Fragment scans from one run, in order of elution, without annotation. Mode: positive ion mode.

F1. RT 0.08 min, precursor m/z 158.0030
125.0026	999
106.9922	428
97.0080	366
128.9508	126
146.9612	101
113.9639	96
131.9743	90
135.9453	78
116.0708	73
78.9976	70
153.9558	58
90.9481	54
125.9611	41
114.0553	33
117.9597	32
149.9867	31
81.0705	30
88.9698	29
113.0725	28
97.1025	26
107.9520	25
83.0869	25
83.0504	24
158.0050	20

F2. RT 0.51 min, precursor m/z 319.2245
267.8863	999
285.8973	809
296.8651	654
256.9139	628

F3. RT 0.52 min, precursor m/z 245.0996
245.0992	999
124.0870	338
204.9309	61
228.9160	41
84.9608	22
119.0865	21
240.9136	18
90.9780	18
189.1158	15
222.9341	14
125.0972	13
92.1157	13
109.1021	12
87.0448	12
235.9167	12
129.0803	10

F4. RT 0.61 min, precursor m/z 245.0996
245.0991	999
124.0885	268
84.9607	49
228.9154	35
204.9301	34
200.9205	31
236.9204	19
194.9460	18
222.9402	18
240.9141	17
199.0147	17
125.0964	16
189.1146	16
91.0268	15
201.7941	15

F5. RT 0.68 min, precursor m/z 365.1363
140.0699	999
315.8895	847
90.9779	784
252.8374	729
106.9196	549

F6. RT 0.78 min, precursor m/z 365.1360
140.0695	999
247.2034	894
339.2235	828
225.0086	762
205.0838	758

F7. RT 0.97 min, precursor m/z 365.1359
365.1355	999
140.0693	145
90.9777	138
90.8628	73
167.2176	62
89.8926	58

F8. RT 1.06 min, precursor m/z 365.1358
140.0697	999
91.9255	281
321.2123	281
126.9793	254

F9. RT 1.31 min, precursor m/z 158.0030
125.0026	999
106.9922	468
128.9508	424
97.0080	383
146.9612	303
113.9639	292
135.9453	238
153.9558	175
90.9482	140
131.9742	123
125.9611	111
88.9689	90
78.9976	77
107.9507	67
108.9585	30
105.9350	26
111.9686	21

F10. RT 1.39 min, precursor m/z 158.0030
125.0026	999
106.9922	448
97.0079	373
128.9507	352
146.9612	267
113.9638	265
135.9452	205
153.9557	149
131.9742	126
90.9481	118
125.9609	101
78.9976	87
88.9689	72
107.9506	66
108.9585	27
89.9403	23
111.9686	22
105.9350	22
141.9588	21

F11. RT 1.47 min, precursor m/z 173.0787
173.0785	999
150.0141	499
122.0194	284
149.9404	242
148.9771	135
132.0053	103
151.9376	76
90.9038	73
130.9681	62
131.9299	57
128.1451	44
149.9632	43
99.0047	40
87.0453	35
109.1029	35
125.9627	35
89.9411	30
107.9516	17
83.0867	15
167.9524	14
130.0627	13
149.9792	13
89.0723	13
151.0187	13
92.9017	13
131.9520	12
150.9417	12
84.9608	12
167.9741	11
104.0097	10

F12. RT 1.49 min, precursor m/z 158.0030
125.0026	999
106.9922	447
97.0080	367
128.9508	316
146.9612	213
113.9639	186
135.9453	169
153.9557	117
90.9481	98
78.9976	82
131.9743	80
125.9610	76
88.9689	64
107.9507	53
158.0029	21

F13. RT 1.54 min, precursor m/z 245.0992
245.0991	999
124.0871	913
204.9320	124
84.9610	44
242.9216	42
200.9201	41
165.1163	39
240.9146	37
135.9121	33
90.9782	32
121.1020	32
237.0312	31
201.0107	28
98.0620	26
78.0384	24

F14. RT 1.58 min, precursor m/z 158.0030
125.0026	999
106.9922	456
97.0080	367
128.9508	282
146.9612	197
113.9638	173
135.9453	156
153.9557	117
90.9481	82
131.9742	76
125.9610	73
78.9976	73
107.9507	57
88.9689	57
158.0029	21

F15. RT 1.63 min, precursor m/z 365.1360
365.1354	999
90.9780	233
140.0696	105
339.2239	59

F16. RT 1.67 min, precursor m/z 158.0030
125.0026	999
106.9922	450
97.0079	355
128.9507	246
146.9611	181
135.9452	135
113.9638	122
153.9557	96
78.9975	82
90.9481	71
125.9610	59
131.9742	51
88.9688	47
107.9506	44
158.0028	21

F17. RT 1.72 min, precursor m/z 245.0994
124.0870	999
245.0992	815
204.9312	100
148.0885	48
84.9606	46
240.9122	45
228.9152	43
222.9024	37
81.0712	28
99.0037	23

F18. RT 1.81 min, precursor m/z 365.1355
365.1354	999
140.0697	188
90.9778	86
314.8950	81
248.7744	48
271.2928	43
117.0716	40

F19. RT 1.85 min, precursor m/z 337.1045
337.1039	999
296.1501	152
313.2068	11
310.9184	8
78.1130	8
93.8816	7
84.9606	7
108.9014	7
108.9106	6

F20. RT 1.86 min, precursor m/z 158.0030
125.0025	999
106.9922	468
97.0079	372
128.9507	207
146.9611	160
135.9452	112
113.9638	101
78.9975	86
153.9557	79
90.9481	58
125.9610	47
131.9741	44
88.9689	42
107.9507	38
158.0029	22

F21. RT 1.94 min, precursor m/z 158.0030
125.0026	999
106.9922	459
97.0080	380
128.9507	194
146.9611	140
135.9453	112
113.9638	96
78.9975	85
153.9557	80
90.9481	61
125.9610	47
131.9741	40
88.9689	37
107.9506	34

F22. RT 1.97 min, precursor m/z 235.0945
213.9225	999
235.0946	453
99.9873	249
117.9978	218
231.9364	209
203.9412	205
201.9252	192
183.9150	180
84.9611	157
177.0571	151
212.9676	146
207.0573	141
179.1082	111
177.0925	69
206.9805	65
217.1981	59
81.0709	57
175.0773	55
185.9297	51
230.9582	48
95.0864	46
219.9350	46
193.9328	45
87.0450	41
184.9713	40
212.9496	37
183.9005	37
194.9449	36
136.0097	35
86.0978	35
112.0873	34
88.0228	34
131.0875	33
149.0616	32
105.0710	32
125.0608	30

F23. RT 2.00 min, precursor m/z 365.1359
365.1351	999
90.9776	104
140.0692	97
290.3182	58
91.9852	47

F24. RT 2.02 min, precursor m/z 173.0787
173.0783	999
150.0141	841
122.0193	386
149.9403	230
128.1434	168
132.0035	145
148.9770	121
151.9396	88
99.0047	70
131.9300	61
90.9046	51
130.9681	47
125.9629	43
151.0193	41
83.0868	41
87.0452	33
133.9284	27
109.1022	17

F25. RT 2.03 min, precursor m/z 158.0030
125.0026	999
106.9922	439
97.0080	357
128.9507	204
146.9612	153
135.9453	111
113.9638	100
78.9976	80
153.9557	78
90.9481	60
125.9610	51
131.9743	46
88.9689	41
107.9507	34
158.0030	21

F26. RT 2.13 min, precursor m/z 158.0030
125.0026	999
106.9922	445
97.0080	365
128.9507	213
146.9612	152
135.9453	110
113.9638	96
78.9976	82
153.9557	78
90.9481	60
125.9611	50
131.9741	45
107.9507	41
88.9689	38
158.0030	23

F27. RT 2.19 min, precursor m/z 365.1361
365.1357	999
140.0697	145
90.9777	84
188.2404	43
348.6868	40
145.9672	37
180.0230	36

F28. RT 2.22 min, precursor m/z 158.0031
125.0026	999
106.9922	455
97.0080	354
128.9508	225
146.9612	161
135.9453	121
113.9639	94
153.9558	87
78.9976	79
90.9482	64
125.9611	56
131.9742	45
88.9689	45
107.9507	38
158.0030	22

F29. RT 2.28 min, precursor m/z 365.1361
140.0696	999
90.9775	492
224.9419	301
201.0630	265

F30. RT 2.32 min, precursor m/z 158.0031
125.0026	999
106.9922	419
97.0080	356
128.9508	229
146.9612	165
135.9453	127
113.9639	92
153.9557	88
78.9976	69
90.9481	66
88.9689	57
125.9610	53
131.9743	39
107.9506	39
158.0031	21

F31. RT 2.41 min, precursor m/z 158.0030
125.0026	999
106.9922	451
97.0080	363
128.9508	245
146.9612	196
135.9453	147
113.9638	112
153.9558	102
78.9976	75
90.9481	71
125.9610	61
131.9742	61
107.9507	48
88.9689	46
158.0031	20

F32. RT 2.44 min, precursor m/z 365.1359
365.1349	999
90.9777	145
140.0696	102
310.8748	51
331.7962	49
195.0408	47
351.9017	42
84.0818	38

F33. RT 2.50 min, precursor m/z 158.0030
125.0026	999
106.9922	437
97.0080	361
128.9507	268
146.9612	197
135.9452	149
113.9638	114
153.9557	113
78.9976	77
90.9481	73
125.9610	71
131.9741	62
88.9689	61
107.9507	46

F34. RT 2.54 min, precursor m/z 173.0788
150.0140	999
173.0783	864
122.0193	539
149.9403	221
128.1434	207
132.0036	170
148.9769	110
99.0047	89
151.9397	85
131.9316	79
90.9038	75
130.9666	55
87.0453	50
83.0868	45
151.0190	39
130.0628	37
167.9530	37
125.9624	26
86.0973	25

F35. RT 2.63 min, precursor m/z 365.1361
365.1364	999
224.9418	104
84.0818	101
140.0690	90
90.9778	84
89.0609	73
86.0976	63
103.0400	54
112.9171	49

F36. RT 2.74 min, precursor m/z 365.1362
84.0818	999
86.0976	950
140.0699	732
90.9775	693
336.3170	671
224.9411	635
110.0321	598

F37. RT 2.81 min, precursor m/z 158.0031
125.0026	999
106.9922	457
97.0080	367
128.9508	352
146.9612	251
135.9453	188
153.9558	148
113.9639	138
90.9482	95
125.9610	85
78.9976	76
88.9690	75
131.9743	72
107.9507	64
126.0057	21
105.9350	20

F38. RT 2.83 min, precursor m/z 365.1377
365.1428	999
90.9780	72
86.0978	66
283.8465	55
84.0825	51
206.9312	49
122.0702	48
192.1135	46
129.0625	40
75.0794	37

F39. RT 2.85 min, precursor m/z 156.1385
125.0026	999
106.9922	457
97.0080	330
78.9976	70
115.9642	40
113.9639	24
130.0628	23
156.1383	20

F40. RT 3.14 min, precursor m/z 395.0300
385.0485	999
367.0380	450
386.0526	232
355.0448	193
368.0479	105
370.0313	81
349.0316	38
86.0976	38
352.0188	35
369.0387	31
387.0548	30
232.2666	25

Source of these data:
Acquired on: Q Exactive
Run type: blank
Data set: Swabs from Forensics Body Decomposition Project
